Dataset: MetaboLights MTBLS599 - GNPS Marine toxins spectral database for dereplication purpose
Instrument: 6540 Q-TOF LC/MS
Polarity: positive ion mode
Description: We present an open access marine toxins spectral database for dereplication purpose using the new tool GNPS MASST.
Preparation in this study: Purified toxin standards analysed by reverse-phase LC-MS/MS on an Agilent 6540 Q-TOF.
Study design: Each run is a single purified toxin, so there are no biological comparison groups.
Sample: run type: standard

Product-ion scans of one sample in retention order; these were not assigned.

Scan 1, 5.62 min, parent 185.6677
strong (>30%): 95.0844 89.0593 81.0688 79.0533 77.0377 71.0846 70.0649 69.0698 67.0536 62.9285

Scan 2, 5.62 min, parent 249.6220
strong (>30%): 95.0848 91.0537 89.0588 81.0695 77.0381 71.0848 70.0647 69.0688 67.0534 62.9279

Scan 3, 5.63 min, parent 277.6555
strong (>30%): 89.0590 81.0694 77.0379 71.0849 70.0647 69.0694 67.0533 62.9283
medium (5-30%): 95.0846 87.0429

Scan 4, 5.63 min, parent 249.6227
strong (>30%): 91.0536 89.0594 81.0694 79.0534 77.0379 71.0851 70.0641 69.0694 67.0534 62.9284

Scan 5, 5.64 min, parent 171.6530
strong (>30%): 91.0534 89.0589 81.0691 79.0536 77.0379 71.0849 70.0643 69.0692 67.0538 62.9283

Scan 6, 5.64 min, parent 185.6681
strong (>30%): 91.0538 89.0590 81.0690 77.0378 71.0847 71.0482 70.0648 69.0686 67.0536 62.9286

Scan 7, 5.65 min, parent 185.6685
strong (>30%): 91.0530 89.0592 81.0691 77.0385 71.0849 70.0643 67.0536 62.9283
medium (5-30%): 133.0859 65.0379

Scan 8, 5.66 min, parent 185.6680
strong (>30%): 91.0535 89.0589 87.0437 81.0690 77.0381 71.0853 70.0644 69.0693 67.0534 62.9285

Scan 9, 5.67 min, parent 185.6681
strong (>30%): 91.0537 89.0590 87.0432 81.0688 77.0383 71.0854 70.0648 67.0534 62.9285
medium (5-30%): 79.0530

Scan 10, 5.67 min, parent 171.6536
strong (>30%): 91.0536 89.0594 81.0691 79.0534 77.0382 71.0853 70.0642 69.0699 67.0533 62.9284

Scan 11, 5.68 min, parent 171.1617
strong (>30%): 95.0853 91.0534 89.0593 81.0689 77.0379 71.0852 70.0646 69.0694 67.0532 62.9283

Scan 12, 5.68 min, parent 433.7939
strong (>30%): 91.0537 89.0593 87.0433 81.0692 79.0528 71.0849 70.0651 69.0686 67.0534 62.9284

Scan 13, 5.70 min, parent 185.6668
strong (>30%): 91.0535 89.0594 81.0694 77.0379 71.0851 67.0534
medium (5-30%): 93.0689 70.0653 69.0693 62.9282

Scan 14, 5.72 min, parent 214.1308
strong (>30%): 91.0535 89.0590 77.0379 71.0847 67.0534
medium (5-30%): 95.0841 87.0434 81.0692 69.0695 62.9285

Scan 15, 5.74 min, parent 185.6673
strong (>30%): 95.0846 91.0535 89.0591 87.0430 81.0690 77.0380 71.0851 69.0692 67.0535
medium (5-30%): 62.9284

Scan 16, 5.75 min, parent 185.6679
strong (>30%): 91.0534 89.0592 81.0692 77.0379 71.0851 69.0693 67.0537 62.9283
medium (5-30%): 87.0430 70.0645

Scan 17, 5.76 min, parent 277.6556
strong (>30%): 91.0533 89.0591 87.0433 81.0689 77.0381 71.0847 70.0650 67.0533 62.9282
medium (5-30%): 73.0280

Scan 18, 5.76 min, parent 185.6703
strong (>30%): 89.0591 77.0381 71.0848 67.0535
medium (5-30%): 133.0854 95.0845 91.0536 81.0691 70.0645 62.9283

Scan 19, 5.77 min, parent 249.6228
strong (>30%): 89.0590 77.0382 71.0851 70.0641 67.0535
medium (5-30%): 91.0535 87.0429 81.0691 69.0688 62.9279

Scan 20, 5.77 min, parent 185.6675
strong (>30%): 89.0593 77.0376 67.0537
medium (5-30%): 91.0537 87.0434 81.0688 71.0847 70.0643 69.0692 62.9282

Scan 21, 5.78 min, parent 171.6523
strong (>30%): 89.0590 77.0380 71.0849 67.0535 62.9280
medium (5-30%): 133.0850 87.0434 81.0692 70.0650 69.0694

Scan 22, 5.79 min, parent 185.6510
strong (>30%): 89.0510 71.0787
medium (5-30%): 133.0732 95.0760 91.0455 81.0621 77.0309 69.0626 67.0475 62.9226

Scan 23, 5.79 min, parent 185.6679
strong (>30%): 89.0590 71.0847
medium (5-30%): 133.0850 95.0848 87.0433 81.0693 70.0647 69.0695 67.0535 62.9283

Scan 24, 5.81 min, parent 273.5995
strong (>30%): 89.0506
medium (5-30%): 133.0724 91.0452 87.0350 81.0611 71.0782 70.0578 69.0627 67.0476 62.9223

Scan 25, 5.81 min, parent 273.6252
strong (>30%): 89.0591
medium (5-30%): 133.0849 95.0845 91.0535 77.0378 71.0849 69.0693 67.0534 62.9283 60.0802

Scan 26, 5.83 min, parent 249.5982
strong (>30%): 89.0504
medium (5-30%): 133.0723 87.0349 81.0610 71.0785 70.0578 69.0622 67.0472 62.9222 60.0743

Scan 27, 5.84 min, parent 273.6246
strong (>30%): 89.0590
medium (5-30%): 133.0849 91.0536 87.0435 81.0695 71.0848 69.0695 67.0535 62.9282 60.0804

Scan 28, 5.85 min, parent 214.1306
strong (>30%): 89.0592
medium (5-30%): 133.0849 81.0694 77.0379 73.0276 71.0850 69.0690 67.0537 62.9284 60.0805

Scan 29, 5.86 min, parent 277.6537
strong (>30%): 89.0590
medium (5-30%): 133.0849 91.0535 81.0691 77.0375 71.0850 69.0693 67.0534 62.9281 60.0804

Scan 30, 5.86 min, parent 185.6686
strong (>30%): 89.0591
medium (5-30%): 133.0854 91.0532 87.0428 81.0690 77.0376 71.0850 69.0692 67.0533 62.9281

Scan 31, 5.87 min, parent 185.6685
strong (>30%): 89.0592
medium (5-30%): 133.0847 95.0847 91.0539 87.0437 81.0690 77.0386 71.0850 69.0693 67.0537

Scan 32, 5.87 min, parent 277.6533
strong (>30%): 89.0591
medium (5-30%): 133.0851 95.0848 81.0691 77.0378 71.0852 70.0646 69.0696 67.0536 62.9284

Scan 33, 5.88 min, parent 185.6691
strong (>30%): 89.0590
medium (5-30%): 133.0848 95.0849 91.0529 81.0691 77.0379 71.0849 69.0693 67.0537 62.9279

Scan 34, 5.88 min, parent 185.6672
strong (>30%): 89.0592
medium (5-30%): 133.0851 87.0435 83.0848 81.0692 77.0376 71.0847 69.0693 67.0534 62.9281

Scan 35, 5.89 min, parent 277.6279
strong (>30%): 89.0509
medium (5-30%): 133.0724 95.0762 87.0350 83.0768 81.0613 71.0784 69.0628 67.0472 62.9227

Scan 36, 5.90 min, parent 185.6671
strong (>30%): 89.0590
medium (5-30%): 133.0850 95.0856 91.0538 87.0435 83.0850 81.0694 71.0851 69.0693 67.0537

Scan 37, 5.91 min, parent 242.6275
strong (>30%): 89.0592
medium (5-30%): 133.0847 95.0849 91.0537 81.0687 71.0850 70.0653 69.0692 67.0536 62.9286

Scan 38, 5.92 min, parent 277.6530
strong (>30%): 89.0590
medium (5-30%): 133.0855 95.0847 81.0689 77.0381 71.0849 70.0644 69.0695 67.0536 62.9286

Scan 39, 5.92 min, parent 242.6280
strong (>30%): 89.0592
medium (5-30%): 133.0852 81.0691 77.0380 73.0277 71.0847 70.0654 69.0689 67.0539 62.9281

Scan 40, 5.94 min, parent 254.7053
strong (>30%): 89.0590
medium (5-30%): 95.0844 87.0435 81.0695 79.0533 73.0280 71.0852 69.0692 67.0534 62.9283

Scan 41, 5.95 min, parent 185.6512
strong (>30%): 89.0507 71.0780
medium (5-30%): 133.0722 95.0755 77.0308 73.0211 70.0580 69.0623 67.0472 62.9224

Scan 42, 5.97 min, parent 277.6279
strong (>30%): 89.0507 71.0786 69.0628
medium (5-30%): 133.0724 95.0757 81.0621 77.0307 73.0208 67.0475 62.9226

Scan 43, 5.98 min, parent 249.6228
strong (>30%): 89.0589
medium (5-30%): 133.0844 95.0847 81.0691 77.0380 71.0848 70.0648 69.0690 67.0538 62.9286

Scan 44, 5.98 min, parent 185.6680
strong (>30%): 89.0591 71.0847 69.0694
medium (5-30%): 119.0837 95.0847 81.0689 77.0380 70.0651 67.0536 62.9283

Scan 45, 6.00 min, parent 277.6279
strong (>30%): 89.0508 71.0783
medium (5-30%): 95.0760 91.0451 87.0355 81.0616 77.0310 69.0627 67.0479 62.9224

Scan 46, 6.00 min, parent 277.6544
strong (>30%): 89.0589 71.0851 67.0539
medium (5-30%): 95.0844 87.0432 81.0691 77.0379 70.0649 69.0692 62.9284

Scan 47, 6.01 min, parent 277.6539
strong (>30%): 89.0593 71.0850
medium (5-30%): 133.0856 81.0693 79.0534 71.0485 70.0645 69.0693 67.0537 62.9282

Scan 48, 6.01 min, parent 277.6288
strong (>30%): 89.0507 71.0780
medium (5-30%): 95.0758 87.0350 85.0922 77.0308 70.0585 69.0629 67.0472 62.9225

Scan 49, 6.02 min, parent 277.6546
strong (>30%): 89.0590 71.0848
medium (5-30%): 133.0850 85.1003 81.0692 77.0378 70.0648 69.0694 67.0534 62.9285

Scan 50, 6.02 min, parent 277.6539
strong (>30%): 89.0589 71.0847
medium (5-30%): 109.1003 91.0542 85.1002 83.0850 81.0691 69.0695 67.0542 62.9282

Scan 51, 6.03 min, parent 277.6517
strong (>30%): 89.0589 71.0847
medium (5-30%): 133.0848 95.0844 87.0435 85.1005 81.0689 69.0691 67.0533 62.9283

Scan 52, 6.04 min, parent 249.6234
strong (>30%): 89.0590 71.0849 69.0694
medium (5-30%): 95.0845 91.0536 85.1006 81.0691 70.0650 67.0536 62.9283

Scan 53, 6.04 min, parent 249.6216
strong (>30%): 89.0593 71.0851
medium (5-30%): 95.0848 87.0438 85.1005 81.0689 70.0646 69.0695 67.0538 62.9281

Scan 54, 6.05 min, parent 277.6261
strong (>30%): 89.0506 71.0782
medium (5-30%): 87.0351 85.0921 81.0610 77.0306 70.0578 69.0627 67.0471 62.9226

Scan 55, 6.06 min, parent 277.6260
strong (>30%): 89.0504 71.0777
medium (5-30%): 133.0713 85.0924 81.0606 73.0200 70.0584 69.0623 67.0470 62.9217

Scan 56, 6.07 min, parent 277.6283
strong (>30%): 89.0505 71.0783 69.0628
medium (5-30%): 85.0926 83.0772 81.0613 77.0305 70.0581 67.0471 62.9226

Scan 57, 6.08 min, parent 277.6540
strong (>30%): 89.0592 71.0851
medium (5-30%): 91.0537 87.0436 81.0693 77.0378 73.0278 69.0690 67.0535 62.9285

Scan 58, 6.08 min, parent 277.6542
strong (>30%): 89.0592 71.0850
medium (5-30%): 95.0849 87.0430 85.1006 81.0687 77.0382 69.0693 67.0537 62.9284

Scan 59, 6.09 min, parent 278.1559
strong (>30%): 89.0588 71.0848
medium (5-30%): 133.0852 95.0849 85.1008 81.0692 70.0645 69.0697 67.0536 62.9286

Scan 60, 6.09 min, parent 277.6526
strong (>30%): 89.0591 71.0853
medium (5-30%): 133.0857 81.0694 77.0382 73.0280 70.0644 69.0697 67.0534 62.9283

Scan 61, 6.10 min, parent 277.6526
strong (>30%): 89.0592 81.0691 71.0847
medium (5-30%): 95.0846 91.0533 87.0434 70.0650 69.0696 67.0537 62.9284

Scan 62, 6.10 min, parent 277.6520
strong (>30%): 89.0592 81.0692 71.0849 69.0694 67.0535
medium (5-30%): 95.0842 87.0439 77.0380 70.0650 62.9285

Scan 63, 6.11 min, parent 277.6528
strong (>30%): 89.0592 81.0688 71.0852 69.0692
medium (5-30%): 133.0868 95.0843 77.0378 70.0641 67.0534 62.9285

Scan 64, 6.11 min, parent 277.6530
strong (>30%): 95.0846 89.0592 71.0850
medium (5-30%): 91.0537 87.0435 81.0695 70.0646 69.0696 67.0536 62.9282

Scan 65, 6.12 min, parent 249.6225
strong (>30%): 89.0591 71.0850 69.0695
medium (5-30%): 133.0857 95.0848 81.0690 73.0279 67.0536 62.9283 60.0439

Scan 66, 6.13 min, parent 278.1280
strong (>30%): 89.0504 71.0783 69.0627 67.0472 60.0386
medium (5-30%): 133.0728 95.0754 81.0612 77.0309 62.9221

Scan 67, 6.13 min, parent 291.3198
strong (>30%): 89.0588 71.0848 67.0535 60.0438
medium (5-30%): 133.0854 85.1005 81.0696 77.0379 69.0694 62.9287

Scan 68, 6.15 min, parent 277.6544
strong (>30%): 89.0591 71.0849 60.0440
medium (5-30%): 133.0854 95.0844 81.0694 77.0381 69.0695 67.0534 62.9286

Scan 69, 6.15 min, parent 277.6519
strong (>30%): 89.0590 71.0851 60.0439
medium (5-30%): 87.0432 85.1006 81.0692 77.0378 69.0690 67.0534 62.9283

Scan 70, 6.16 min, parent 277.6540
strong (>30%): 89.0590 71.0852 60.0439
medium (5-30%): 133.0857 95.0845 81.0687 77.0381 69.0692 67.0538 62.9284

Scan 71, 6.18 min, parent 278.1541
strong (>30%): 89.0590 71.0852 60.0440
medium (5-30%): 133.0852 87.0435 85.1008 81.0688 77.0379 69.0690 67.0537

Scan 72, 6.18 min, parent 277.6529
strong (>30%): 89.0590 71.0849 60.0437
medium (5-30%): 133.0846 87.0428 81.0695 77.0377 69.0692 67.0538 62.9282

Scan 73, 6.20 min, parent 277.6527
strong (>30%): 89.0590
medium (5-30%): 133.0851 87.0435 81.0690 77.0379 71.0846 69.0691 67.0535 62.9285 60.0439

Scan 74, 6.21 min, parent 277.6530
strong (>30%): 89.0592
medium (5-30%): 133.0851 87.0433 81.0691 77.0378 71.0852 71.0486 69.0695 67.0538 62.9286

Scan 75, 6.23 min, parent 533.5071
strong (>30%): 89.0590
medium (5-30%): 133.0848 95.0846 87.0431 81.0689 73.0459 71.0850 69.0690 67.0533 62.9285

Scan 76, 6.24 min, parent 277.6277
strong (>30%): 89.0508
medium (5-30%): 133.0722 87.0353 81.0616 73.0386 71.0781 70.0583 69.0631 67.0472 62.9223

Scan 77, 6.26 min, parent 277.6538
strong (>30%): 89.0592
medium (5-30%): 133.0853 95.0845 87.0433 81.0693 77.0376 71.0846 69.0690 67.0536 62.9281

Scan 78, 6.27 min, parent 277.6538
strong (>30%): 89.0591
medium (5-30%): 133.0850 95.0847 87.0434 81.0695 77.0382 71.0848 69.0693 67.0536 62.9284

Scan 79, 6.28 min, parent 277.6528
strong (>30%): 89.0591
medium (5-30%): 133.0848 95.0846 91.0540 87.0437 81.0694 77.0379 71.0852 69.0694 67.0536

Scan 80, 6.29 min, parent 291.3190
strong (>30%): 89.0591
medium (5-30%): 133.0847 95.0843 87.0432 81.0691 77.0377 71.0848 71.0487 69.0693 67.0538

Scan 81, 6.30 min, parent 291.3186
strong (>30%): 89.0591
medium (5-30%): 133.0851 95.0848 87.0433 81.0689 73.0281 71.0849 69.0692 67.0536 62.9281

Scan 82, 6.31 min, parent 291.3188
strong (>30%): 89.0592
medium (5-30%): 133.0852 95.0849 87.0433 81.0691 77.0380 71.0849 69.0691 67.0536 62.9283

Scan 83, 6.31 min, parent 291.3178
strong (>30%): 89.0591
medium (5-30%): 133.0846 95.0846 91.0537 87.0437 81.0689 77.0378 71.0851 69.0693 67.0538

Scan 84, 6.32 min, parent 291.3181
strong (>30%): 89.0590
medium (5-30%): 133.0852 95.0843 91.0539 87.0429 81.0688 77.0381 71.0851 69.0693 67.0531

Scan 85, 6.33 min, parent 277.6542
strong (>30%): 89.0590
medium (5-30%): 133.0844 95.0847 87.0433 81.0692 77.0378 71.0853 69.0693 67.0537 62.9284

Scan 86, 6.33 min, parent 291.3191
strong (>30%): 89.0592
medium (5-30%): 133.0854 95.0847 91.0538 81.0690 79.0538 77.0379 71.0847 69.0692 67.0535

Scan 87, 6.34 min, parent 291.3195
strong (>30%): 89.0591
medium (5-30%): 133.0851 95.0846 91.0536 87.0431 81.0691 77.0380 71.0845 69.0690 67.0535

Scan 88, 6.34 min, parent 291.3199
strong (>30%): 89.0591
medium (5-30%): 133.0854 91.0536 87.0432 81.0691 77.0380 71.0848 71.0488 69.0693 67.0537

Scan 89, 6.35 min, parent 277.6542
strong (>30%): 89.0590
medium (5-30%): 133.0853 95.0850 91.0537 87.0433 81.0690 71.0850 69.0691 67.0534 62.9284

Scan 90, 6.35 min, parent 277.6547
strong (>30%): 89.0592
medium (5-30%): 133.0851 95.0847 87.0433 81.0689 77.0375 71.0850 69.0689 67.0535 62.9285

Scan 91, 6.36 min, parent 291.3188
strong (>30%): 89.0589
medium (5-30%): 133.0851 95.0843 91.0533 87.0433 81.0690 77.0378 71.0846 69.0694 67.0533

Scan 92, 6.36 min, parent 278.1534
strong (>30%): 89.0589
medium (5-30%): 133.0852 95.0848 87.0430 81.0691 77.0378 71.0847 69.0695 67.0533 62.9284

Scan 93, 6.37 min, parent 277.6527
strong (>30%): 89.0592
medium (5-30%): 133.0847 95.0845 87.0437 83.0843 81.0689 71.0847 69.0691 67.0535 62.9284

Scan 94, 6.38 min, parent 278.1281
strong (>30%): 89.0504
medium (5-30%): 133.0723 95.0752 81.0611 77.0303 71.0778 71.0414 69.0625 67.0471 62.9221

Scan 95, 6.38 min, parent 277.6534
strong (>30%): 89.0592
medium (5-30%): 133.0850 95.0843 87.0433 81.0691 71.0850 70.0639 69.0690 67.0536 62.9284

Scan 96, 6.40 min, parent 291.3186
strong (>30%): 89.0591 71.0848
medium (5-30%): 133.0854 95.0846 91.0534 83.0847 81.0692 69.0694 67.0536 62.9283

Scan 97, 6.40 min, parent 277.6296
strong (>30%): 89.0516 71.0791
medium (5-30%): 133.0741 95.0767 91.0456 85.0932 83.0775 81.0622 69.0630 67.0476

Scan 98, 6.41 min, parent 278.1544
strong (>30%): 89.0589
medium (5-30%): 91.0536 87.0433 83.0845 77.0381 73.0280 71.0849 69.0695 67.0534 62.9283

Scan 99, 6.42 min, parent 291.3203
strong (>30%): 89.0592 71.0850
medium (5-30%): 133.0853 95.0842 91.0532 81.0692 73.0277 69.0694 67.0535 62.9286

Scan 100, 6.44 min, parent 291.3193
strong (>30%): 89.0592
medium (5-30%): 133.0856 91.0531 85.1008 81.0688 77.0380 71.0851 69.0692 67.0536 62.9283
